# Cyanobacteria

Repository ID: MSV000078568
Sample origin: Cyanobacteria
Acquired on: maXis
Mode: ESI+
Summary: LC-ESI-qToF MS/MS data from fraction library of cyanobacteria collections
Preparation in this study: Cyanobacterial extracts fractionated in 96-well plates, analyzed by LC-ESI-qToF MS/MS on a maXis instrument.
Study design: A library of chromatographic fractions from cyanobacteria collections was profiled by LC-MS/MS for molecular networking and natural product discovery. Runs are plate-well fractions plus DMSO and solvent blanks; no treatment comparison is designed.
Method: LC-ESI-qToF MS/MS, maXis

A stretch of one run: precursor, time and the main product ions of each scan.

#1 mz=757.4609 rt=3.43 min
  399.234 <999>
  400.237 <253>
  381.225 <207>
  394.258 <83>
  252.192 <74>
  382.234 <50>
  741.452 <50>
  401.244 <49>
  383.235 <47>
  403.210 <46>
  383.201 <44>
  365.194 <42>
  396.271 <41>

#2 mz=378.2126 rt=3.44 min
  213.205 <999>
  212.200 <691>
  339.087 <557>
  376.288 <438>
  376.256 <308>
  181.105 <282>
  376.685 <232>
  158.149 <215>
  183.120 <215>
  147.085 <211>
  173.141 <211>
  227.158 <211>
  52.930 <202>
  230.059 <202>
  285.122 <202>
  164.078 <198>
  168.958 <198>
  252.192 <198>
  273.161 <198>
  135.114 <194>
  156.139 <194>
  195.106 <194>

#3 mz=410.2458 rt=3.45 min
  410.251 <999>
  252.192 <147>
  376.241 <66>
  238.101 <56>
  253.199 <56>
  234.179 <50>
  280.180 <47>
  347.810 <44>
  218.098 <38>
  191.066 <36>
  354.167 <36>
  392.236 <36>
  183.060 <35>
  319.168 <35>
  343.193 <35>
  408.215 <35>
  195.101 <34>
  253.236 <34>
  262.049 <34>
  145.094 <34>
  181.023 <34>
  220.099 <34>

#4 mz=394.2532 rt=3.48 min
  394.257 <999>
  252.194 <441>
  165.052 <141>
  253.197 <57>
  166.055 <27>

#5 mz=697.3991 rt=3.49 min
  361.188 <999>
  362.190 <406>
  394.255 <317>
  178.033 <187>
  563.311 <172>
  449.207 <161>
  679.407 <134>
  341.237 <130>
  564.314 <129>
  680.382 <121>
  695.453 <121>
  252.189 <118>
  395.263 <108>
  258.175 <102>
  410.218 <97>
  151.115 <92>
  468.225 <87>
  545.311 <81>
  661.387 <81>
  188.076 <79>
  302.143 <79>
  309.169 <77>

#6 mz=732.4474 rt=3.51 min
  361.189 <999>
  394.255 <911>
  252.191 <418>
  165.051 <322>
  362.191 <258>
  395.260 <201>
  396.270 <180>
  253.196 <95>
  234.185 <79>
  397.268 <68>
  166.055 <62>
  363.189 <59>
  395.166 <51>
  362.289 <47>
  410.248 <47>
  199.111 <47>
  392.257 <43>
  362.251 <41>

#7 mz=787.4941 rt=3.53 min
  416.238 <999>
  410.249 <265>
  394.254 <174>
  399.235 <147>
  417.237 <145>
  395.256 <136>
  415.197 <119>
  768.458 <112>
  411.251 <92>
  787.505 <89>
  396.263 <82>
  252.193 <81>
  408.177 <80>
  398.220 <72>
  415.236 <72>
  403.209 <67>
  336.282 <62>
  389.242 <61>
  626.390 <59>
  769.465 <59>
  334.190 <58>
  397.188 <58>

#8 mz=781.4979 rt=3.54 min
  394.256 <999>
  410.225 <365>
  395.260 <355>
  410.251 <313>
  252.193 <266>
  416.241 <128>
  165.048 <108>
  781.487 <97>
  370.277 <83>
  596.785 <75>
  768.467 <67>
  639.410 <65>
  411.228 <60>
  640.424 <59>
  428.235 <57>
  402.240 <54>
  426.208 <54>
  439.190 <52>
  393.882 <50>
  408.204 <50>
  268.847 <49>
  759.335 <48>

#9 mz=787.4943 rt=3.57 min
  416.239 <999>
  394.258 <343>
  410.250 <296>
  417.242 <278>
  787.502 <159>
  252.194 <128>
  395.255 <126>
  412.239 <83>
  396.263 <82>
  399.233 <76>
  418.245 <70>
  768.462 <67>
  411.254 <66>
  414.223 <66>
  397.189 <61>
  398.227 <56>
  626.391 <55>
  415.207 <54>
  783.499 <50>
  770.450 <49>
  403.099 <49>
  641.445 <48>

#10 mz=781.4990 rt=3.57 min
  394.256 <999>
  252.193 <378>
  410.230 <336>
  395.258 <233>
  411.236 <150>
  181.024 <114>
  165.052 <94>
  416.239 <68>
  639.433 <59>
  253.194 <59>
  412.233 <55>
  396.263 <51>
  428.228 <50>
  376.245 <47>

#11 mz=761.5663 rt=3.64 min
  394.256 <999>
  252.192 <575>
  165.051 <241>
  743.566 <120>
  395.253 <118>
  396.275 <68>
  183.064 <67>
  744.580 <65>
  399.239 <64>
  169.126 <62>
  253.205 <57>
  392.240 <57>
  734.223 <57>
  759.402 <54>
  205.195 <53>
  501.368 <52>
  759.324 <52>
  269.839 <51>
  389.178 <51>
  761.576 <51>
  599.820 <49>
  244.097 <48>

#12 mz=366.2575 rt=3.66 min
  265.132 <999>
  106.076 <916>
  189.109 <850>
  187.087 <816>
  129.012 <800>
  172.096 <800>
  264.080 <800>
  364.205 <800>
  267.191 <783>
  170.059 <750>
  213.107 <750>
  163.014 <733>
  186.078 <733>
  222.091 <716>
  268.139 <716>
  315.092 <716>
  261.203 <700>
  171.062 <683>
  281.103 <666>
  288.151 <666>
  304.103 <666>
  305.208 <666>

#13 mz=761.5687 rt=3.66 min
  394.255 <999>
  252.194 <387>
  395.258 <340>
  761.575 <161>
  726.551 <131>
  466.693 <113>
  392.245 <111>
  481.864 <102>
  189.087 <98>
  317.219 <91>
  516.282 <91>
  638.243 <91>
  600.292 <82>
  707.558 <81>
  125.071 <79>
  447.166 <79>
  174.979 <77>
  353.149 <77>
  375.180 <77>
  752.848 <77>
  112.118 <75>
  250.179 <75>

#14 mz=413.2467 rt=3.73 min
  413.252 <999>
  410.251 <477>
  411.250 <269>
  398.190 <70>
  212.199 <64>
  268.164 <61>
  282.697 <56>
  141.135 <52>
  376.236 <51>
  246.116 <50>
  216.983 <49>
  393.210 <48>
  352.073 <47>
  381.222 <47>
  147.081 <46>
  393.742 <46>
  326.179 <45>
  289.091 <44>
  347.174 <44>
  398.227 <44>
  309.160 <44>
  335.173 <44>

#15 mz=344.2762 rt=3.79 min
  212.201 <999>
  213.204 <149>
  181.158 <138>
  324.255 <130>
  182.162 <91>
  143.070 <89>
  159.119 <86>
  156.135 <84>
  205.087 <79>
  142.124 <72>
  129.114 <60>
  199.111 <55>
  335.709 <55>
  165.163 <53>
  157.140 <51>
  163.151 <50>
  60.920 <49>
  97.102 <49>
  149.150 <49>
  150.104 <49>
  165.122 <49>
  214.220 <49>

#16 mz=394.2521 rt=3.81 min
  394.255 <999>
  252.194 <466>
  392.240 <204>
  165.052 <179>
  253.197 <79>
  391.295 <78>
  392.290 <65>
  181.160 <51>
  212.204 <49>
  234.179 <48>
  177.078 <36>
  133.067 <33>
  157.109 <33>
  319.193 <32>
  357.244 <31>
  332.652 <30>
  250.172 <30>
  325.256 <30>
  365.109 <30>
  308.167 <29>
  319.140 <29>
  328.714 <29>

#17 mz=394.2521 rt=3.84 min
  394.257 <999>
  252.194 <285>
  392.243 <244>
  165.051 <242>
  234.185 <142>
  239.166 <123>
  272.720 <104>
  348.753 <102>
  254.199 <86>
  138.996 <83>
  343.078 <83>
  392.117 <83>
  221.107 <78>
  282.185 <78>
  317.708 <78>
  318.717 <78>
  368.716 <78>
  383.260 <78>
  341.793 <76>
  213.202 <74>
  328.195 <73>
  126.099 <71>

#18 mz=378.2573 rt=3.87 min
  378.262 <999>
  376.173 <236>
  376.252 <219>
  234.178 <202>
  205.162 <152>
  332.079 <149>
  336.255 <146>
  131.089 <143>
  280.203 <143>
  295.266 <138>
  375.218 <138>
  181.160 <135>
  239.156 <135>
  262.190 <135>
  286.222 <132>
  109.102 <129>
  318.257 <129>
  111.113 <126>
  176.113 <126>
  300.246 <126>
  170.030 <123>
  321.038 <123>

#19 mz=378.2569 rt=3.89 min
  378.262 <999>
  131.082 <257>
  376.248 <224>
  181.157 <203>
  309.258 <165>
  325.206 <159>
  357.099 <150>
  360.242 <150>
  207.029 <141>
  123.078 <138>
  205.140 <138>
  287.159 <138>
  167.069 <135>
  245.196 <135>
  318.755 <135>
  338.991 <135>
  105.065 <132>
  168.144 <132>
  185.072 <132>
  267.220 <132>
  372.690 <132>
  251.191 <126>

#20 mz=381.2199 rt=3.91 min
  381.225 <999>
  378.255 <132>
  379.264 <108>
  335.217 <41>
  331.039 <40>
  236.152 <39>
  299.016 <36>
  208.127 <35>
  217.062 <35>
  244.190 <35>
  282.312 <35>
  334.838 <35>
  259.709 <33>
  277.242 <33>
  161.096 <32>
  232.062 <32>
  128.976 <32>
  272.225 <32>
  341.087 <32>
  379.213 <32>
  309.244 <30>
  178.022 <29>

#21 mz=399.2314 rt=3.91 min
  399.234 <999>
  321.170 <126>
  212.200 <96>
  397.222 <78>
  322.168 <54>
  323.181 <49>
  189.126 <47>
  295.194 <39>
  213.203 <38>
  267.100 <38>
  159.066 <37>
  364.212 <37>
  372.302 <37>
  391.255 <37>
  131.016 <37>
  155.075 <37>
  291.179 <37>
  333.175 <37>
  218.004 <36>
  397.295 <36>
  150.129 <35>
  174.082 <35>

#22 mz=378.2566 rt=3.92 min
  378.261 <999>
  376.249 <215>
  376.203 <124>
  234.180 <100>
  83.967 <93>
  78.079 <80>
  219.087 <80>
  256.132 <78>
  105.067 <77>
  169.131 <75>
  77.090 <73>
  203.874 <73>
  107.091 <72>
  341.219 <72>
  143.068 <70>
  149.130 <70>
  229.028 <70>
  317.120 <70>
  147.074 <67>
  179.081 <67>
  322.362 <67>
  318.692 <65>

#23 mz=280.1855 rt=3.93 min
  280.189 <999>
  234.182 <131>
  212.199 <64>
  239.160 <48>
  213.209 <14>
  240.166 <14>
  235.186 <11>
  103.062 <9>
  196.976 <8>
  226.080 <8>
  205.123 <8>
  263.201 <8>
  203.178 <7>
  222.791 <7>
  155.961 <7>
  252.176 <7>
  278.117 <7>
  203.106 <6>
  218.902 <6>
  258.124 <6>
  129.103 <6>
  167.105 <6>

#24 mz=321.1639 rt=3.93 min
  321.166 <999>
  245.079 <115>
  319.223 <88>
  177.171 <63>
  277.216 <58>
  161.056 <46>
  238.215 <41>
  274.169 <41>
  129.071 <40>
  173.091 <40>
  319.190 <37>
  224.142 <35>
  233.182 <35>
  297.696 <35>
  181.012 <33>
  148.111 <32>
  164.977 <32>
  283.166 <32>
  203.070 <32>
  183.975 <31>
  243.152 <30>
  276.117 <29>

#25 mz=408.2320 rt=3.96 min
  408.236 <999>
  378.260 <97>
  117.054 <44>
  250.097 <44>
  343.147 <43>
  274.977 <42>
  406.293 <38>
  153.047 <37>
  182.902 <36>
  143.094 <35>
  282.078 <35>
  339.123 <35>
  156.135 <34>
  149.082 <32>
  252.198 <31>
  294.114 <31>
  180.065 <30>
  364.231 <30>
  107.082 <30>
  296.101 <30>
  368.410 <30>
  382.104 <30>

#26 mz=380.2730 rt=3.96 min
  380.276 <999>
  378.261 <493>
  234.181 <80>
  260.201 <60>
  167.066 <38>
  169.083 <38>
  318.242 <36>
  280.186 <36>
  117.074 <32>
  318.756 <29>
  197.133 <29>
  303.164 <27>
  337.063 <27>
  342.159 <27>
  112.123 <26>
  187.989 <26>
  250.210 <25>
  364.326 <25>
  153.834 <24>
  190.159 <24>
  209.079 <24>
  306.102 <24>

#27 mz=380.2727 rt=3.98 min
  380.277 <999>
  378.261 <302>
  318.241 <73>
  234.181 <61>
  167.069 <16>
  235.186 <16>
  260.192 <14>
  160.062 <13>
  376.385 <13>
  301.209 <13>
  169.085 <12>

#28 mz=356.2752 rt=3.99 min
  212.201 <999>
  338.270 <420>
  140.107 <290>
  181.157 <246>
  158.118 <182>
  213.203 <129>
  143.072 <126>
  336.251 <114>
  142.121 <92>
  156.139 <92>
  112.112 <81>
  163.149 <79>
  155.142 <70>
  339.272 <66>
  159.121 <64>
  78.030 <61>
  128.112 <57>
  245.075 <55>
  156.100 <51>
  140.143 <50>
  337.304 <42>
  114.138 <41>

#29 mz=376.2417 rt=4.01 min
  376.244 <999>
  371.849 <217>
  355.282 <192>
  239.165 <170>
  366.217 <170>
  229.149 <163>
  158.092 <159>
  182.985 <159>
  245.112 <159>
  357.182 <159>
  234.181 <156>
  303.136 <152>
  155.088 <148>
  217.206 <145>
  252.227 <145>
  315.149 <145>
  328.152 <145>
  373.192 <145>
  208.113 <141>
  237.246 <141>
  286.188 <141>
  346.257 <141>

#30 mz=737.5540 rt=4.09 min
  380.275 <999>
  382.238 <582>
  381.280 <343>
  605.322 <341>
  318.239 <211>
  383.242 <112>
  545.306 <111>
  721.403 <106>
  661.403 <103>
  734.466 <81>
  408.234 <78>
  467.229 <78>
  263.108 <77>
  318.149 <77>
  399.236 <77>
  563.317 <75>
  234.184 <74>
  546.203 <74>
  228.141 <72>
  528.295 <69>
  222.070 <68>
  468.299 <68>
